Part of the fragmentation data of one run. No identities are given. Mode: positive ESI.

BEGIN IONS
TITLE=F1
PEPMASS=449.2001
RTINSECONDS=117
120.080 6
128.075 6
129.103 7
138.055 6
154.085 6
159.094 16
209.101 7
213.085 6
251.139 6
449.198 100
END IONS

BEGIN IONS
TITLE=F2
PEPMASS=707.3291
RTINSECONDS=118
189.091 9
231.099 11
336.674 9
412.193 8
454.147 8
499.097 10
526.265 11
557.218 14
705.332 11
707.328 100
END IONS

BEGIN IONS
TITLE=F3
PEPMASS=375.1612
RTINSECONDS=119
110.076 12
119.046 11
120.081 11
136.074 13
149.109 10
187.087 17
230.138 13
257.035 13
279.093 10
375.161 100
END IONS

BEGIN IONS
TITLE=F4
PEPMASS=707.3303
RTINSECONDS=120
136.077 12
216.127 10
231.098 37
264.027 9
301.155 9
378.144 11
383.181 9
479.239 9
557.212 14
707.328 100
END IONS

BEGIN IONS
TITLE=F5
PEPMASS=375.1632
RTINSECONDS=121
110.070 14
120.080 26
136.077 38
150.052 17
159.091 21
168.086 15
195.083 15
214.146 14
229.149 16
375.162 100
END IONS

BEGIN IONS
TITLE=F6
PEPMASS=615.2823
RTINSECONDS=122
143.069 7
157.132 4
200.134 4
205.086 4
216.122 4
219.110 4
309.180 5
357.194 4
390.202 4
615.281 100
END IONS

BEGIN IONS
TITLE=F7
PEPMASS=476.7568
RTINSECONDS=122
110.071 100
129.102 33
166.059 61
199.108 46
220.109 41
227.102 45
230.116 26
237.136 49
240.131 27
298.165 23
END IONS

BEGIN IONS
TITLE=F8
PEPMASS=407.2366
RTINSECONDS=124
120.079 31
136.074 21
159.087 20
164.105 81
194.119 25
212.129 39
230.137 100
323.194 57
324.196 25
371.216 38
END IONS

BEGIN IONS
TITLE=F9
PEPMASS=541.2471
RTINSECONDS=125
131.074 3
156.072 3
159.109 3
166.061 3
171.119 3
212.131 3
223.150 3
231.097 3
332.145 3
541.248 100
END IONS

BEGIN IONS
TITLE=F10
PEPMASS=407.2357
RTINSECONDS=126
164.105 51
194.118 41
196.128 32
212.129 33
213.126 20
230.138 100
231.138 20
323.196 61
324.201 20
371.217 24
END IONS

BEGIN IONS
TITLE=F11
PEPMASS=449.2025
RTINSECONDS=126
129.101 9
151.038 9
181.109 7
199.061 7
209.105 10
219.125 8
221.124 11
230.114 11
251.142 8
449.199 100
END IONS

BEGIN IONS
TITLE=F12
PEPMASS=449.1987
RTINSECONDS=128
110.069 7
136.082 7
162.055 10
166.061 14
188.106 8
192.076 11
209.104 9
213.127 6
221.126 11
449.200 100
END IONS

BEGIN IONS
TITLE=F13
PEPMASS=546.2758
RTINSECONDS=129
113.056 18
148.058 23
159.073 34
185.167 24
187.069 100
229.154 38
247.124 35
300.154 30
310.132 19
543.267 22
END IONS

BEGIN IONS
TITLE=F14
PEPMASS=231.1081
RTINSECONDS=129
118.063 18
130.061 17
143.072 95
146.061 18
154.063 21
158.095 100
159.096 19
167.073 26
168.078 31
170.095 19
END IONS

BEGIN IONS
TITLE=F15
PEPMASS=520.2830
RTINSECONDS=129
129.102 88
131.070 57
171.077 92
189.088 100
197.128 71
209.136 98
240.136 75
270.145 95
288.153 82
289.158 66
END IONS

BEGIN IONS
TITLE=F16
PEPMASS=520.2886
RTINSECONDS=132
110.068 30
129.102 33
131.070 31
149.080 30
171.075 48
189.086 60
270.141 100
295.166 34
323.156 30
341.180 29
END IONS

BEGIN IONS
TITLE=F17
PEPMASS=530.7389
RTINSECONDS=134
110.072 21
130.050 20
136.076 35
148.061 100
156.084 22
175.113 20
219.096 36
221.092 22
222.111 64
293.183 59
END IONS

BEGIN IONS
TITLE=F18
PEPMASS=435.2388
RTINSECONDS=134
102.053 33
129.104 37
140.067 49
141.102 37
169.094 40
183.149 58
203.099 50
231.097 41
244.165 100
358.210 32
END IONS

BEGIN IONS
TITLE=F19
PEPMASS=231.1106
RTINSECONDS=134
130.066 24
143.073 82
146.060 14
154.064 17
156.078 25
157.086 32
158.095 100
159.098 15
167.073 24
168.080 44
END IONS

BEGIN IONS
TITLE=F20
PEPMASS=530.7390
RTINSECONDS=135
110.073 74
130.050 45
136.075 53
148.060 100
219.098 32
222.114 56
293.183 48
337.194 38
365.189 48
367.162 31
END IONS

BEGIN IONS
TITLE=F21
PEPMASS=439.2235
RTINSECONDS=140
110.070 100
143.115 52
156.075 37
199.109 34
215.140 86
221.100 28
227.100 29
356.141 26
424.150 29
437.189 35
END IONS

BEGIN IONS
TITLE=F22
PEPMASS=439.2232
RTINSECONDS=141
110.072 92
120.082 30
143.119 46
199.106 61
215.137 100
221.107 36
227.103 43
334.186 25
352.194 28
354.167 28
END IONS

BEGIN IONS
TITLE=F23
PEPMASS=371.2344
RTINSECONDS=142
110.071 55
129.101 95
130.085 52
176.116 53
179.069 55
180.069 44
180.103 40
220.107 100
258.139 48
316.145 57
END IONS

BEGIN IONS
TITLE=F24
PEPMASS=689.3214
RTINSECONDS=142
138.053 5
186.127 5
230.111 12
248.151 7
256.136 6
276.147 6
297.152 5
303.144 5
318.146 5
689.320 100
END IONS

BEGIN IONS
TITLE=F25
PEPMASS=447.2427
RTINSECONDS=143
132.100 51
159.086 22
173.128 52
183.112 34
199.104 20
201.123 100
217.080 20
219.132 33
229.117 56
249.134 23
END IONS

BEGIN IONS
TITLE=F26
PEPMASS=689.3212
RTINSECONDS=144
114.066 5
126.052 5
204.081 5
215.100 5
230.111 8
231.122 5
303.145 8
373.204 5
573.157 5
689.320 100
END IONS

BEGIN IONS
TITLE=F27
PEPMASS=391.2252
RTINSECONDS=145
110.069 40
120.082 79
129.102 100
130.088 54
157.095 42
185.090 40
198.120 37
207.113 34
226.120 36
230.143 39
END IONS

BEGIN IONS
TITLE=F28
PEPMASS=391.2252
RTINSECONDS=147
110.071 71
120.078 60
129.101 100
130.086 46
157.097 80
186.128 60
207.111 48
216.102 54
244.127 72
284.120 50
END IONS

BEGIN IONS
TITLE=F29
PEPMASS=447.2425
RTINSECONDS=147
132.101 54
136.075 27
171.074 25
173.127 33
189.082 41
201.123 100
202.124 21
219.132 61
229.116 53
284.115 25
END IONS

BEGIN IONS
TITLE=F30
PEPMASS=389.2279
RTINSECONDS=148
110.071 52
120.080 66
129.101 100
130.085 55
138.059 35
141.099 61
147.113 55
173.128 52
207.113 37
226.115 45
END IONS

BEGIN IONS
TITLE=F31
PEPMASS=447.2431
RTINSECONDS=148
102.054 40
132.103 33
171.075 20
173.127 40
183.112 18
199.069 22
201.122 100
219.131 58
229.116 69
237.126 23
END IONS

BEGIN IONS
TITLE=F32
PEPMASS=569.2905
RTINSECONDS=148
164.107 20
196.131 23
210.111 12
230.138 11
245.187 13
323.195 100
324.200 27
353.205 19
371.217 30
389.225 19
END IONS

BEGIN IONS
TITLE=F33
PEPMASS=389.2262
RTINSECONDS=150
110.071 47
129.102 100
130.067 43
136.073 47
144.080 56
179.070 47
185.092 39
188.074 48
207.115 49
256.128 61
END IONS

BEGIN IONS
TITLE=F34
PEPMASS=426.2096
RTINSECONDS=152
129.102 28
136.075 49
147.112 42
181.059 27
199.071 27
217.080 58
237.124 70
244.166 100
264.122 36
341.151 35
END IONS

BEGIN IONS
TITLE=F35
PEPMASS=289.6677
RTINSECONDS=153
110.072 31
120.077 38
126.056 21
129.100 100
143.115 33
156.078 25
156.104 20
157.097 26
228.119 20
272.181 22
END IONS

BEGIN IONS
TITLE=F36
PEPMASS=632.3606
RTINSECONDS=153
195.111 8
201.120 10
239.151 16
346.128 9
470.309 18
512.318 24
596.341 25
614.351 14
615.339 8
632.360 100
END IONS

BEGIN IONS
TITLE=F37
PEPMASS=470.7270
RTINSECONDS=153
129.100 49
167.084 41
175.118 47
185.056 100
190.086 34
195.072 41
212.102 69
255.144 79
272.171 80
338.669 36
END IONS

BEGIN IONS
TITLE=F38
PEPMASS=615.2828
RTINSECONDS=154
138.052 3
217.122 3
226.126 2
236.070 2
273.149 2
309.178 5
310.184 2
311.139 2
613.265 5
615.284 100
END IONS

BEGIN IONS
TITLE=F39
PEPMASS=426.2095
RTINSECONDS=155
129.102 33
136.075 43
147.112 50
181.061 36
199.072 32
217.080 79
237.122 48
244.164 100
264.121 31
265.122 30
END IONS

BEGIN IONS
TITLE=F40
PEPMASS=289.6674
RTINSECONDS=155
110.071 23
120.081 30
129.104 100
130.104 24
152.115 24
153.058 23
162.060 35
184.971 26
187.068 23
246.142 27
END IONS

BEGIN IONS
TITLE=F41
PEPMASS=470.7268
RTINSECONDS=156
116.071 46
175.118 60
185.055 97
203.067 49
212.100 84
255.143 96
272.172 100
338.673 47
353.148 37
385.254 75
END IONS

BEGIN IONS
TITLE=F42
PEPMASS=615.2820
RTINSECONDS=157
116.071 5
164.106 4
197.086 4
217.114 6
230.107 4
287.096 5
309.180 5
339.189 4
613.263 9
615.282 100
END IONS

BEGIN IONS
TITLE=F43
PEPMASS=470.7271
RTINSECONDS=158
175.118 48
184.106 35
185.055 100
203.067 46
212.103 67
231.059 36
255.145 70
272.169 100
273.171 39
298.678 46
END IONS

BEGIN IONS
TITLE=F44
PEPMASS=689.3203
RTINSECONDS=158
155.085 3
213.121 3
244.088 3
263.136 3
358.133 4
426.201 3
443.227 3
469.223 2
687.306 3
689.319 100
END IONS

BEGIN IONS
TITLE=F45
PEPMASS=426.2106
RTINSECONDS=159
129.102 23
130.087 21
136.076 51
147.112 33
181.060 34
217.081 59
237.123 60
244.165 100
245.168 17
265.120 17
END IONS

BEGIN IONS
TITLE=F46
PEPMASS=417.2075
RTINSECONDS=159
116.069 100
120.081 43
129.102 42
136.074 58
143.079 69
159.078 47
161.092 64
171.076 84
173.128 63
231.169 40
END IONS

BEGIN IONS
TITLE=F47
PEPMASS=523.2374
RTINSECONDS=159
97.032 4
120.081 6
136.074 8
183.148 4
209.094 5
244.096 4
245.114 4
277.117 4
293.156 4
523.234 100
END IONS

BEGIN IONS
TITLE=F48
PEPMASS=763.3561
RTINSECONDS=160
116.070 3
126.056 5
131.068 3
138.056 4
143.066 4
263.139 3
265.127 3
292.123 3
309.119 3
763.357 100
END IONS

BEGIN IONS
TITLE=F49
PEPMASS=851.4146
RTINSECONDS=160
129.102 25
217.082 38
244.165 94
245.075 27
346.120 70
491.174 30
492.180 27
509.198 24
608.245 27
851.410 100
END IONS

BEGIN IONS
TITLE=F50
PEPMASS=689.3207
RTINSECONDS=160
126.055 2
129.103 4
213.121 2
217.119 4
244.096 2
263.137 3
300.168 2
358.135 3
471.240 2
689.321 100
END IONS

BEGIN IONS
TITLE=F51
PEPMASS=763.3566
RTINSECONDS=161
169.099 3
216.104 3
263.136 6
284.164 3
300.126 2
311.178 3
340.199 3
473.208 3
491.245 2
763.356 100
END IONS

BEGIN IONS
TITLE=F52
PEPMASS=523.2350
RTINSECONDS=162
120.080 9
129.098 5
136.075 6
164.112 5
183.147 12
211.142 8
227.065 4
261.159 4
264.126 6
523.234 100
END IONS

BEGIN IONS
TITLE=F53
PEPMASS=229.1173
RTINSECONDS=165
118.063 16
130.067 17
143.073 37
144.076 16
154.064 20
156.082 15
157.088 17
158.096 100
168.079 28
172.068 15
END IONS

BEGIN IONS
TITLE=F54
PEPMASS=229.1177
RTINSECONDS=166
130.064 18
139.089 12
143.072 48
144.076 12
157.093 14
158.096 100
159.095 12
167.073 15
168.080 35
170.060 16
END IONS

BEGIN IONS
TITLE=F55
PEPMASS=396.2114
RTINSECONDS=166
136.077 17
142.122 12
143.117 9
165.056 8
180.058 8
182.080 7
187.143 100
188.146 9
215.140 8
234.110 8
END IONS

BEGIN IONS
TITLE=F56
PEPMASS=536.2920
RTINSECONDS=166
110.071 32
129.102 26
155.115 21
166.055 31
183.112 33
200.140 100
212.105 21
291.143 94
292.147 31
309.072 23
END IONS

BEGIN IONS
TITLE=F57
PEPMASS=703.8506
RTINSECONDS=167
129.101 64
143.119 25
171.076 50
186.124 24
189.087 100
268.129 23
396.184 35
618.797 80
619.294 37
619.806 23
END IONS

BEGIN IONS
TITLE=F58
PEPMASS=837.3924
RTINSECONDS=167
127.055 6
143.071 8
145.052 9
189.083 8
263.142 8
279.141 5
281.144 6
327.214 5
443.200 6
837.393 100
END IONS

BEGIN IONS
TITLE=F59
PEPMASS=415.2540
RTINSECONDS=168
110.071 36
116.070 92
129.103 44
143.116 34
159.113 43
173.128 68
183.111 84
201.123 100
215.140 50
282.182 42
END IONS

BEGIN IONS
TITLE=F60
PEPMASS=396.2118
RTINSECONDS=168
101.070 17
110.070 19
120.081 17
129.105 16
136.077 30
142.121 16
180.058 38
182.079 15
187.143 100
239.071 18
END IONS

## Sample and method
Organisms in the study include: Homo sapiens, Rattus norvegicus
Instrument: maXis
Preparation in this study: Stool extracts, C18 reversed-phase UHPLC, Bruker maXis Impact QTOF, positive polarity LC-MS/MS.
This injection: method: C18 RP-UHPLC, positive mode, Bruker maXis Impact; material: stool
Title: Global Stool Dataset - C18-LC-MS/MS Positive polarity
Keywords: Stool
